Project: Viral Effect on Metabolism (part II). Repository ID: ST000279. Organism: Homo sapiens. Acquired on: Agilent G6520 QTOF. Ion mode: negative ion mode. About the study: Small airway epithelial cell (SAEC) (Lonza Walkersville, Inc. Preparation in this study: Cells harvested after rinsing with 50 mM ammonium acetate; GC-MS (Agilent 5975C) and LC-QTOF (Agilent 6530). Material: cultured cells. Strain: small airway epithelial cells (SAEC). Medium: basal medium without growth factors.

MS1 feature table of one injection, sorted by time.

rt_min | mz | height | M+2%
3.55 | 333.279 | 2.3e3 | -
3.55 | 901.593 | 1.6e3 | -
3.56 | 899.588 | 1.7e3 | -
3.58 | 872.571 | 3.2e3 | -
3.58 | 95.014 | 1.6e3 | -
3.58 | 367.349 | 1.3e3 | -
3.60 | 131.034 | 3.1e3 | -
3.61 | 214.050 | 1.6e3 | -
3.61 | 373.174 | 1.5e3 | -
3.63 | 299.258 | 2.8e3 | -
3.63 | 342.325 | 1.5e3 | -
3.65 | 85.030 | 3.1e3 | -
3.65 | 354.246 | 2.4e3 | -
3.65 | 107.035 | 2.2e3 | -
3.65 | 881.517 | 1.7e3 | -
3.65 | 90.028 | 1.3e3 | -
3.66 | 321.212 | 3.1e3 | -
3.66 | 210.074 | 2.6e3 | -
3.66 | 314.105 | 2.3e3 | -
3.66 | 171.102 | 1.9e3 | -
3.66 | 87.009 | 1.3e3 | -
3.68 | 843.537 | 2.9e3 | -
3.68 | 251.096 | 2.6e3 | -
3.68 | 869.553 | 2.1e3 | -
3.70 | 625.379 | 2.3e3 | -
3.70 | 308.189 | 1.8e3 | -
3.70 | 365.265 | 1.5e3 | -
3.70 | 901.551 | 1.3e3 | -
3.70 | 174.053 | 1.2e3 | -
3.71 | 181.066 | 3.3e3 | -
3.73 | 149.045 | 2.4e3 | -
3.73 | 303.232 | 2.4e3 | -
3.73 | 508.304 | 1.7e3 | -
3.75 | 508.298 | 1.8e3 | -
3.75 | 187.097 | 1.3e3 | -
3.76 | 855.500 | 2.0e3 | -
3.76 | 475.303 | 1.3e3 | -
3.78 | 507.331 | 1.7e3 | -
3.78 | 817.522 | 1.7e3 | -
3.78 | 469.172 | 1.4e3 | -
3.78 | 145.041 | 1.2e3 | -
3.80 | 350.264 | 1.3e3 | -
3.83 | 435.294 | 3.8e3 | -
3.83 | 272.107 | 1.9e3 | -
3.83 | 903.560 | 1.4e3 | -
3.83 | 230.986 | 1.3e3 | -
3.85 | 269.147 | 3.0e3 | -
3.85 | 277.216 | 1.8e3 | -
3.85 | 829.485 | 1.7e3 | -
3.85 | 538.310 | 1.6e3 | -
3.85 | 536.306 | 1.4e3 | -
3.86 | 384.257 | 4.1e3 | -
3.86 | 132.998 | 1.9e3 | -
3.86 | 294.120 | 1.5e3 | -
3.86 | 791.503 | 1.5e3 | -
3.86 | 174.057 | 1.5e3 | -
3.86 | 230.991 | 1.3e3 | -
3.88 | 337.243 | 3.1e3 | -
3.88 | 267.233 | 3.0e3 | -
3.88 | 597.343 | 2.2e3 | -
3.88 | 463.311 | 1.4e3 | -
3.90 | 537.317 | 1.4e3 | -
3.90 | 294.179 | 1.3e3 | -
3.90 | 280.983 | 1.3e3 | -
3.91 | 803.469 | 1.3e3 | -
3.93 | 535.303 | 4.0e3 | -
3.93 | 700.357 | 2.7e3 | -
3.93 | 115.070 | 2.0e3 | -
3.93 | 352.224 | 1.8e3 | -
3.93 | 265.039 | 1.8e3 | -
3.93 | 433.293 | 1.5e3 | -
3.93 | 287.104 | 1.3e3 | -
3.93 | 88.041 | 1.3e3 | -
3.93 | 195.049 | 1.2e3 | -
3.95 | 251.201 | 2.6e3 | -
3.95 | 461.291 | 1.3e3 | -
3.95 | 497.152 | 1.2e3 | -
3.96 | 781.483 | 2.7e3 | -
3.96 | 530.157 | 1.5e3 | -
3.96 | 447.271 | 1.5e3 | -
3.98 | 410.191 | 1.5e3 | -
3.98 | 286.049 | 1.3e3 | -
4.00 | 533.287 | 2.8e3 | -
4.00 | 531.270 | 1.3e3 | -
4.01 | 256.136 | 3.7e3 | -
4.01 | 291.102 | 2.7e3 | -
4.01 | 851.405 | 2.0e3 | -
4.01 | 494.172 | 1.7e3 | -
4.01 | 369.108 | 1.3e3 | -
4.01 | 195.044 | 1.3e3 | -
4.01 | 125.017 | 1.2e3 | -
4.03 | 461.203 | 1.6e3 | -
4.03 | 356.219 | 1.5e3 | -
4.05 | 115.066 | 2.0e3 | -
4.05 | 447.136 | 2.0e3 | -
4.05 | 327.162 | 1.5e3 | -
4.05 | 357.184 | 1.4e3 | -
4.06 | 279.225 | 1.9e3 | -
4.06 | 325.186 | 1.7e3 | -
4.06 | 271.224 | 1.7e3 | -
4.06 | 334.140 | 1.6e3 | -
4.06 | 325.022 | 1.2e3 | -
4.08 | 344.152 | 4.1e3 | -
4.08 | 327.287 | 1.5e3 | -
4.08 | 273.105 | 1.5e3 | -
4.08 | 516.146 | 1.5e3 | -
4.10 | 483.272 | 3.1e3 | -
4.10 | 205.054 | 3.0e3 | -
4.10 | 234.043 | 2.8e3 | -
4.10 | 330.078 | 1.7e3 | -
4.10 | 410.194 | 1.6e3 | -
4.10 | 362.104 | 1.4e3 | -
4.10 | 433.302 | 1.4e3 | -
4.11 | 494.163 | 1.5e3 | -
4.11 | 453.283 | 1.3e3 | -
4.11 | 416.267 | 1.3e3 | -
4.13 | 314.105 | 3.5e3 | -
4.13 | 220.065 | 2.8e3 | -
4.13 | 272.105 | 2.0e3 | -
4.13 | 250.025 | 1.6e3 | -
4.13 | 502.152 | 1.4e3 | -
4.13 | 214.051 | 1.3e3 | -
4.15 | 225.186 | 4.0e3 | -
4.15 | 482.259 | 1.2e3 | -
4.16 | 194.056 | 3.0e3 | -
4.16 | 286.100 | 2.9e3 | -
4.16 | 346.129 | 2.3e3 | -
4.16 | 457.177 | 1.7e3 | -
4.18 | 823.295 | 1.8e3 | -
4.18 | 280.988 | 1.3e3 | -
4.20 | 132.997 | 1.9e3 | -
4.20 | 334.143 | 1.6e3 | -
4.21 | 248.046 | 1.4e3 | -
4.23 | 290.038 | 2.9e3 | -
4.23 | 355.153 | 2.3e3 | -
4.23 | 233.044 | 1.9e3 | -
4.23 | 358.156 | 1.6e3 | -
4.23 | 503.162 | 1.5e3 | -
4.23 | 313.234 | 1.5e3 | -
4.25 | 406.116 | 2.0e3 | -
4.26 | 613.221 | 3.0e3 | -
4.26 | 473.187 | 2.7e3 | -
4.26 | 212.066 | 2.7e3 | -
4.26 | 131.088 | 1.4e3 | -
4.28 | 373.174 | 3.0e3 | -
4.28 | 318.121 | 1.8e3 | -
4.28 | 339.035 | 1.4e3 | -
4.29 | 213.185 | 2.2e3 | -
4.29 | 262.075 | 2.1e3 | -
4.29 | 420.137 | 2.0e3 | -
4.29 | 70.067 | 2.0e3 | -
4.29 | 598.247 | 1.9e3 | -
4.29 | 388.123 | 1.6e3 | -
4.29 | 250.022 | 1.5e3 | -
4.29 | 145.034 | 1.2e3 | -
4.31 | 365.107 | 2.4e3 | -
4.31 | 152.037 | 1.8e3 | -
4.31 | 413.119 | 1.8e3 | -
4.31 | 614.226 | 1.4e3 | -
4.33 | 641.373 | 1.8e3 | -
4.33 | 494.155 | 1.8e3 | -
4.33 | 1037.073 | 1.4e3 | -
4.34 | 295.226 | 1.6e3 | -
4.34 | 294.183 | 1.3e3 | -
4.36 | 561.166 | 3.1e3 | -
4.36 | 311.152 | 2.0e3 | -
4.36 | 318.119 | 1.9e3 | -
4.36 | 518.134 | 1.6e3 | -
4.38 | 358.154 | 1.6e3 | -
4.39 | 497.148 | 1.6e3 | -
4.39 | 313.234 | 1.4e3 | -
4.39 | 836.272 | 1.4e3 | -
4.39 | 362.107 | 1.3e3 | -
4.41 | 195.047 | 1.5e3 | -
4.43 | 838.259 | 3.1e3 | 22
4.43 | 373.176 | 2.9e3 | -
4.43 | 133.000 | 1.7e3 | -
4.43 | 461.042 | 1.6e3 | -
4.44 | 344.144 | 3.2e3 | -
4.44 | 383.065 | 1.4e3 | -
4.44 | 235.044 | 1.4e3 | -
4.48 | 315.253 | 3.2e3 | -
4.48 | 254.074 | 1.3e3 | -
4.49 | 399.109 | 2.2e3 | -
4.49 | 691.211 | 2.0e3 | -
4.49 | 357.154 | 1.6e3 | -
4.51 | 586.255 | 2.0e3 | -
4.51 | 469.166 | 1.9e3 | -
4.51 | 427.319 | 1.4e3 | -
4.53 | 271.227 | 3.2e3 | -
4.53 | 221.023 | 2.4e3 | -
4.54 | 741.183 | 3.4e3 | -
4.54 | 743.172 | 2.2e3 | -
4.54 | 143.030 | 1.2e3 | -
4.56 | 607.263 | 3.5e3 | -
4.56 | 381.084 | 2.7e3 | -
4.56 | 217.026 | 1.7e3 | -
4.58 | 185.154 | 2.0e3 | -
4.58 | 499.148 | 2.0e3 | -
4.58 | 132.013 | 1.5e3 | -
